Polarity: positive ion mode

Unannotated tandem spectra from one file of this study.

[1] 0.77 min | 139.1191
74.0867	12
92.1103	999
139.1192	339

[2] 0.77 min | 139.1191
47.0532	13
92.1103	999
139.1192	334

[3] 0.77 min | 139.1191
47.0532	11
74.0866	19
92.1103	999
139.1192	307

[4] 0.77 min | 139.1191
47.0533	13
92.1103	999
139.1192	315

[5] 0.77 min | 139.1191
92.1103	999
139.1192	318

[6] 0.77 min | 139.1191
92.1102	999
139.1192	270

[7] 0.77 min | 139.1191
92.1102	999
139.1193	286

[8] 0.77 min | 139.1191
92.1103	999
139.1195	292

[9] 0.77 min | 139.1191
92.1102	999
139.1197	303

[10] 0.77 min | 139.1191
92.1102	999
139.1201	261

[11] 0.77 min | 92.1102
44.0486	22
46.0643	45
47.0532	165
74.0867	131
92.1103	999

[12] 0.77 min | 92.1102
44.0486	22
46.0643	33
47.0532	158
74.0866	155
92.1102	999

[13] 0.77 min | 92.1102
44.0487	24
46.0643	60
47.0532	191
74.0867	62
92.1103	999

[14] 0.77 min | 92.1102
47.0532	141
74.0867	262
92.1103	999

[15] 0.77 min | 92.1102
47.0532	191
74.0866	94
92.1102	999

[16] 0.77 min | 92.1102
47.0532	189
92.1103	999

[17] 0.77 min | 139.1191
74.0866	36
77.0274	65
92.0465	66
92.0592	19
92.1102	999
121.0450	27
139.1192	281

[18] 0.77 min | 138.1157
47.0532	14
91.1069	144
91.1134	23
92.1103	999
138.1152	52

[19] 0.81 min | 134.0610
58.0409	21
60.0566	33
87.0392	26
89.0548	92
116.0375	245
116.0503	69
134.0611	999

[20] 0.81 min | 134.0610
58.0409	19
60.0566	35
87.0392	31
89.0548	91
116.0375	254
116.0503	73
134.0612	999

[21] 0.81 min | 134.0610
58.0410	22
60.0566	35
87.0393	25
89.0548	94
116.0375	254
116.0503	78
134.0611	999

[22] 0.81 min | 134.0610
60.0566	39
87.0392	32
89.0549	105
116.0375	282
116.0503	77
134.0612	999

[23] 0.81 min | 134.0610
89.0548	96
116.0375	260
116.0503	76
134.0611	999

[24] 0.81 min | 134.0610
89.0548	100
97.0076	66
116.0375	260
116.0503	75
134.0611	999

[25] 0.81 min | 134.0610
89.0548	95
97.0076	105
116.0375	248
116.0503	74
134.0611	999

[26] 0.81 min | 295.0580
163.0159	999
295.0581	719

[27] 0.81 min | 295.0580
163.0159	999
295.0580	634

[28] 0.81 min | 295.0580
163.0160	999
295.0582	679

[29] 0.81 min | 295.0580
163.0159	999
295.0582	722

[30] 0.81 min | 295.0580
163.0160	999
295.0582	710

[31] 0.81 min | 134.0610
91.1068	42
92.1102	999
134.0610	562

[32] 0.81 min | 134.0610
89.0548	15
116.0375	49
116.0503	13
134.0611	999

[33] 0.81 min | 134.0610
89.0548	16
116.0375	51
116.0503	13
134.0612	999

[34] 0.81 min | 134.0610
89.0548	14
116.0375	47
134.0612	999

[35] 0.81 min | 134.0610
89.0548	18
116.0375	55
134.0612	999

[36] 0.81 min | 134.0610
116.0375	52
134.0612	999

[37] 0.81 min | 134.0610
125.0025	67
134.0611	999

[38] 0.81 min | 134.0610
125.0025	87
134.0611	999

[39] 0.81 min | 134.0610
125.0026	110
134.0611	999

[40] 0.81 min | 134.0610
97.0076	110
125.0026	130
134.0612	999
